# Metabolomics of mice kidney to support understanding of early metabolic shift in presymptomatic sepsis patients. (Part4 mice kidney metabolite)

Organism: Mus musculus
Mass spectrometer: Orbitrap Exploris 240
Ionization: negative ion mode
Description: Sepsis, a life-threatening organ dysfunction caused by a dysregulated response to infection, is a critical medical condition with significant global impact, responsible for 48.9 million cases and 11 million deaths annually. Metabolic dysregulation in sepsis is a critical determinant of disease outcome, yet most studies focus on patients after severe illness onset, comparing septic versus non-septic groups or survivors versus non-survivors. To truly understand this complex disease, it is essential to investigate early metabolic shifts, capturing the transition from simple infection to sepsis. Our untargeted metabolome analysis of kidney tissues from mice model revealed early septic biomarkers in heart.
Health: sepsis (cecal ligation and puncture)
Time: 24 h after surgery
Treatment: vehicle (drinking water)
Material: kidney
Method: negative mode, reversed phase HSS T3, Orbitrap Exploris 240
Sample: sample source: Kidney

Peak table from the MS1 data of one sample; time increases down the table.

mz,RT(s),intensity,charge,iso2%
355.987,351,2.8e5,-,-
344.183,351,2.0e5,-,-
434.122,351,1.9e5,-,-
347.955,351,1.3e5,-,-
318.149,351,1.3e5,-,-
473.147,351,1.2e5,-,-
356.105,351,1.1e5,-,-
130.087,351,1.0e5,-,-
343.198,351,8.9e4,-,-
357.984,351,7.7e4,-,-
549.234,351,7.3e4,-,-
509.123,351,6.9e4,-,-
298.141,351,6.5e4,-,-
403.256,352,3.5e5,-,-
301.050,352,2.9e5,-,-
300.041,352,2.8e5,-,-
494.141,352,2.7e5,-,-
291.021,352,2.4e5,-,-
290.013,352,1.7e5,-,-
456.168,352,1.5e5,-,-
326.997,352,1.5e5,-,-
269.112,352,1.3e5,-,-
303.050,352,1.3e5,-,-
157.135,352,1.2e5,-,-
371.230,352,1.1e5,-,-
344.051,352,1.1e5,-,-
317.093,352,1.1e5,-,-
342.052,352,1.1e5,-,-
446.979,352,1.0e5,-,-
328.994,352,9.8e4,-,-
334.023,352,9.1e4,-,-
202.122,352,7.5e4,-,-
414.034,352,7.5e4,-,-
359.024,352,7.4e4,-,-
348.995,352,7.3e4,-,-
305.045,352,6.9e4,-,-
369.037,352,6.6e4,-,-
293.018,352,6.4e4,-,-
404.005,352,6.1e4,-,-
421.221,352,6.0e4,-,-
315.117,352,5.8e4,-,-
522.156,353,2.8e5,-,-
486.178,353,2.7e5,-,-
874.493,353,9.1e4,-,-
233.097,353,8.3e4,-,-
557.330,353,8.0e4,-,-
305.081,353,8.0e4,-,-
304.130,353,4.1e5,1,-
463.278,353,3.5e5,-,-
302.161,353,2.9e5,-,-
356.000,353,2.6e5,-,-
322.020,353,2.0e5,-,-
387.225,353,1.9e5,1,-
357.997,353,1.5e5,-,-
338.149,353,1.5e5,-,-
416.165,353,1.2e5,-,-
159.066,353,1.1e5,-,-
299.122,353,9.6e4,-,-
288.156,353,9.5e4,-,-
500.284,353,9.4e4,-,-
357.007,353,9.3e4,-,-
321.031,353,9.1e4,-,-
176.039,353,8.8e4,-,-
324.133,353,8.3e4,-,-
616.259,353,6.1e4,-,-
333.060,353,6.0e4,-,-
402.150,353,5.9e4,-,-
471.207,354,2.8e5,1,-
393.191,354,2.3e5,-,-
420.210,354,1.2e5,-,-
277.086,354,6.6e4,-,-
430.181,355,2.0e5,1,-
279.084,355,1.2e5,-,-
318.109,355,1.2e5,-,-
381.155,355,9.7e4,-,-
459.171,355,9.6e4,-,-
443.176,355,8.1e4,-,-
391.198,355,8.0e4,-,-
329.183,355,7.2e4,-,-
408.176,355,7.2e4,-,-
331.178,355,6.6e4,-,-
354.161,355,5.7e4,-,-
215.868,355,3.0e5,-,-
125.873,355,2.7e5,-,-
227.894,355,1.9e5,-,-
137.899,355,1.9e5,-,-
217.866,355,1.8e5,-,-
127.870,355,1.8e5,-,-
229.874,355,1.7e5,-,-
352.164,355,1.6e5,-,-
239.903,355,1.5e5,-,-
211.918,355,1.5e5,-,-
207.837,355,9.3e4,-,-
167.928,355,8.5e4,-,-
258.916,355,7.4e4,-,-
523.229,355,6.8e4,-,-
221.842,355,6.7e4,-,-
564.279,355,6.4e4,-,-
497.237,356,6.7e4,-,-
193.877,356,6.2e4,-,-
343.130,357,1.6e5,-,-
311.107,357,1.5e5,1,-
358.198,357,1.5e5,-,-
533.346,357,9.6e4,-,-
302.136,357,8.9e4,-,-
509.214,357,6.8e4,-,-
354.020,357,4.0e5,-,-
253.119,357,3.9e5,-,-
286.177,357,3.3e5,1,-
548.207,357,2.7e5,-,-
356.017,357,2.4e5,-,-
558.236,357,2.3e5,1,-
355.028,357,1.9e5,-,-
329.081,357,1.8e5,-,-
386.204,357,1.4e5,-,-
319.052,357,1.3e5,-,-
400.170,357,1.1e5,-,-
343.148,357,1.1e5,-,-
328.073,357,1.1e5,-,-
297.143,357,1.0e5,-,-
357.025,357,9.8e4,-,-
421.209,357,9.0e4,-,-
331.081,357,7.9e4,-,-
370.084,357,6.7e4,-,-
475.011,357,5.7e4,-,-
372.083,357,5.7e4,-,-
387.055,357,5.6e4,-,-
322.154,358,1.7e5,-,-
655.306,358,1.2e5,-,-
332.183,358,1.2e5,-,-
457.192,358,1.2e5,-,-
368.159,358,8.0e4,-,-
446.176,358,8.0e4,-,-
499.252,358,6.3e4,-,-
379.175,358,5.8e4,-,-
865.383,359,1.5e5,1,30
365.159,359,1.3e5,-,-
313.049,359,1.1e5,-,-
443.176,359,1.1e5,-,-
383.995,359,8.4e4,-,-
323.125,359,8.3e4,-,-
345.177,359,7.8e4,-,-
422.194,359,7.7e4,-,-
829.407,359,6.0e4,-,-
332.146,359,5.9e4,-,-
241.119,359,2.4e5,-,-
373.123,359,2.2e5,-,-
358.047,359,1.5e5,-,-
444.196,359,1.3e5,-,-
281.112,359,1.3e5,-,-
348.018,359,1.1e5,-,-
401.240,359,8.6e4,-,-
408.179,359,6.6e4,-,-
359.055,359,6.1e4,-,-
385.209,359,5.7e4,-,-
376.057,360,1.0e5,-,-
868.914,360,7.9e4,-,-
357.214,360,6.4e4,-,-
471.207,361,8.6e4,-,-
119.908,361,5.8e4,-,-
130.087,362,1.9e5,-,-
359.107,362,1.7e5,-,-
338.149,362,1.6e5,-,-
344.031,362,1.0e5,-,-
230.997,362,8.4e4,-,-
267.096,362,8.2e4,-,-
345.039,362,7.7e4,-,-
334.003,362,6.7e4,-,-
947.506,362,6.5e4,-,-
340.146,362,6.0e4,-,-
336.170,362,5.7e4,-,-
288.157,362,2.8e5,1,-
414.186,362,2.1e5,1,-
332.125,362,1.3e5,-,-
400.134,362,9.6e4,-,-
843.495,362,8.9e4,-,-
244.130,362,8.3e4,-,-
291.102,362,8.1e4,-,-
466.208,362,7.7e4,-,-
402.150,362,7.3e4,-,-
343.199,362,7.0e4,-,-
286.141,362,6.6e4,-,-
315.167,362,6.5e4,-,-
371.230,363,3.0e5,1,-
240.135,363,2.1e5,-,-
330.167,363,1.8e5,-,-
350.172,363,1.4e5,1,-
319.984,363,1.4e5,-,-
308.138,363,1.3e5,-,-
274.986,363,1.0e5,-,-
264.957,363,1.0e5,-,-
308.125,363,9.6e4,-,-
386.154,363,9.3e4,-,-
254.928,363,7.4e4,1,-
309.955,363,7.3e4,-,-
319.097,364,2.5e5,-,-
318.167,364,1.6e5,-,-
373.173,364,1.5e5,1,-
500.309,364,1.1e5,-,-
370.121,364,1.1e5,-,-
479.202,364,9.2e4,-,-
347.089,364,8.9e4,-,-
639.347,364,8.8e4,-,-
224.057,364,8.5e4,-,-
321.985,364,8.2e4,-,-
464.265,364,7.3e4,-,-
853.527,364,7.0e4,1,-
528.229,364,6.7e4,-,-
332.014,364,6.4e4,-,-
407.144,364,2.2e5,-,-
584.758,364,2.1e5,2,-
350.021,364,1.7e5,-,-
339.992,364,1.5e5,-,-
365.097,364,1.4e5,-,-
438.073,364,1.3e5,-,-
430.231,364,1.2e5,-,-
448.137,364,1.1e5,-,-
348.159,364,9.9e4,-,-
428.044,364,8.7e4,-,-
375.968,364,8.5e4,-,-
641.327,364,7.4e4,-,-
351.028,364,7.4e4,-,-
535.302,364,6.6e4,-,-
545.262,364,6.1e4,-,-
393.075,364,5.7e4,-,-
171.012,365,2.3e5,-,-
334.144,365,1.0e5,-,-
344.183,365,9.1e4,-,-
422.192,365,8.4e4,-,-
439.197,365,8.0e4,-,-
526.212,365,6.6e4,-,-
576.264,365,6.1e4,-,-
212.002,366,3.1e5,-,-
473.187,366,1.7e5,1,-
320.129,366,1.4e5,-,-
395.170,366,1.3e5,-,-
423.037,366,1.2e5,-,-
359.193,366,1.1e5,-,-
627.261,366,9.6e4,-,-
380.183,366,8.9e4,-,-
346.209,366,7.7e4,-,-
378.039,366,6.1e4,-,-
302.172,366,2.0e5,-,-
527.331,366,1.9e5,-,-
387.188,366,1.3e5,-,-
316.188,366,1.0e5,-,-
428.252,366,1.0e5,-,-
318.149,366,9.4e4,-,-
375.171,366,8.1e4,-,-
444.196,367,3.3e5,1,-
628.848,367,3.1e5,2,-
357.251,367,3.0e5,1,-
354.020,367,2.6e5,-,-
548.207,367,2.2e5,-,-
558.236,367,2.0e5,1,-
356.017,367,1.6e5,-,-
329.081,367,1.5e5,-,-
355.028,367,1.2e5,-,-
319.052,367,1.2e5,-,-
316.152,367,1.2e5,-,-
357.025,367,7.9e4,-,-
345.125,367,6.7e4,-,-
372.083,367,5.7e4,-,-
365.130,367,5.6e4,-,-
328.073,367,7.2e4,-,-
381.154,367,6.6e4,-,-
288.157,368,3.4e5,-,-
396.021,368,2.6e5,-,-
375.121,368,2.4e5,-,-
320.162,368,2.4e5,-,-
429.236,368,1.2e5,-,-
457.192,368,9.9e4,-,-
315.117,368,9.1e4,-,-
434.155,368,8.5e4,-,-
852.940,368,8.3e4,-,-
304.134,368,8.1e4,-,-
379.175,368,6.5e4,-,-
274.120,369,3.3e5,-,-
491.291,369,2.8e5,1,-
394.198,369,1.9e5,-,-
875.419,369,1.7e5,2,-
358.198,369,1.2e5,-,-
277.086,369,1.2e5,-,-
408.177,369,1.2e5,-,-
338.149,369,1.1e5,-,-
405.181,369,1.0e5,-,-
389.204,369,7.1e4,-,-
966.444,369,6.6e4,-,-
464.165,369,4.1e5,-,-
348.005,369,4.1e5,-,-
386.149,369,3.8e5,1,-
349.013,369,3.5e5,-,-
286.177,369,3.4e5,-,-
378.167,369,2.5e5,-,-
414.186,369,2.5e5,-,-
507.097,369,2.3e5,-,-
245.114,369,2.1e5,-,-
271.070,369,1.9e5,-,-
351.143,369,1.9e5,-,-
530.356,369,1.8e5,-,-
413.168,369,1.5e5,-,-
343.149,369,1.5e5,-,-
396.178,369,1.4e5,-,-
532.163,369,1.3e5,-,-
364.188,369,1.2e5,-,-
370.084,369,1.2e5,-,-
336.169,369,1.1e5,-,-
338.984,369,1.1e5,-,-
297.143,369,1.1e5,-,-
489.182,369,1.1e5,-,-
329.183,369,1.1e5,-,-
443.176,369,1.0e5,-,-
431.288,369,9.9e4,-,-
387.225,369,9.1e4,-,-
514.252,369,9.1e4,-,-
394.011,369,7.8e4,-,-
375.188,369,7.7e4,-,-
112.988,369,7.4e4,-,-
506.944,369,7.3e4,-,-
265.133,369,7.1e4,-,-
774.354,369,6.8e4,-,-
337.976,369,6.2e4,-,-
333.040,369,5.9e4,-,-
417.000,369,5.8e4,-,-
336.157,369,5.7e4,-,-
366.214,370,2.5e5,-,-
518.320,370,2.3e5,-,-
407.207,370,1.9e5,-,-
485.223,370,1.8e5,-,-
372.214,370,1.7e5,-,-
385.257,370,1.7e5,-,-
394.162,370,1.6e5,-,-
346.209,370,1.5e5,-,-
371.230,370,1.3e5,-,-
145.051,370,1.3e5,-,-
552.782,370,1.3e5,-,-
403.183,370,1.2e5,-,-
458.263,370,1.1e5,-,-
407.144,370,1.1e5,-,-
395.170,370,1.1e5,-,-
438.073,370,1.0e5,-,-
521.285,370,8.3e4,-,-
434.226,370,7.4e4,-,-
416.215,370,6.4e4,-,-
230.153,370,6.2e4,-,-
289.160,370,5.7e4,-,-
402.149,371,3.0e5,-,-
324.133,371,2.9e5,-,-
318.167,371,2.5e5,-,-
354.144,371,1.1e5,-,-
415.256,371,1.1e5,-,-
326.130,371,8.6e4,-,-
587.230,371,1.8e5,-,-
117.056,371,1.5e5,-,-
536.232,371,1.4e5,-,-
142.051,371,1.2e5,-,-
427.220,371,1.2e5,-,-
441.211,371,1.1e5,-,-
148.044,371,1.1e5,-,-
418.219,371,9.7e4,-,-
524.269,371,6.0e4,-,-
370.002,372,3.6e5,-,-
379.112,372,3.3e5,-,-
500.236,372,3.0e5,-,-
364.036,372,2.9e5,-,-
338.149,372,2.7e5,-,-
354.007,372,2.6e5,-,-
359.193,372,2.3e5,-,-
346.162,372,2.2e5,1,-
501.237,372,2.1e5,-,-
432.235,372,2.1e5,-,-
359.974,372,1.6e5,-,-
371.999,372,1.4e5,-,-
335.034,372,1.2e5,-,-
389.984,372,1.1e5,-,-
303.096,372,1.1e5,-,-
325.005,372,1.1e5,-,-
361.971,372,9.4e4,-,-
340.146,372,8.9e4,-,-
360.982,372,8.4e4,-,-
356.004,372,7.5e4,-,-
333.107,372,7.2e4,-,-
269.984,372,6.6e4,-,-
348.177,372,6.0e4,-,-
551.245,372,5.6e4,-,-
416.165,373,3.0e5,1,-
463.216,373,2.4e5,-,-
259.130,373,2.4e5,-,-
400.220,373,2.1e5,-,-
319.984,373,2.1e5,-,-
691.817,373,2.0e5,2,-
274.986,373,1.6e5,-,-
399.188,373,1.4e5,-,-
309.955,373,9.4e4,-,-
254.928,373,8.7e4,-,-
444.211,373,8.6e4,-,-
446.226,373,8.4e4,-,-
614.352,373,7.2e4,-,-
306.004,373,6.5e4,-,-
197.043,373,6.2e4,-,-
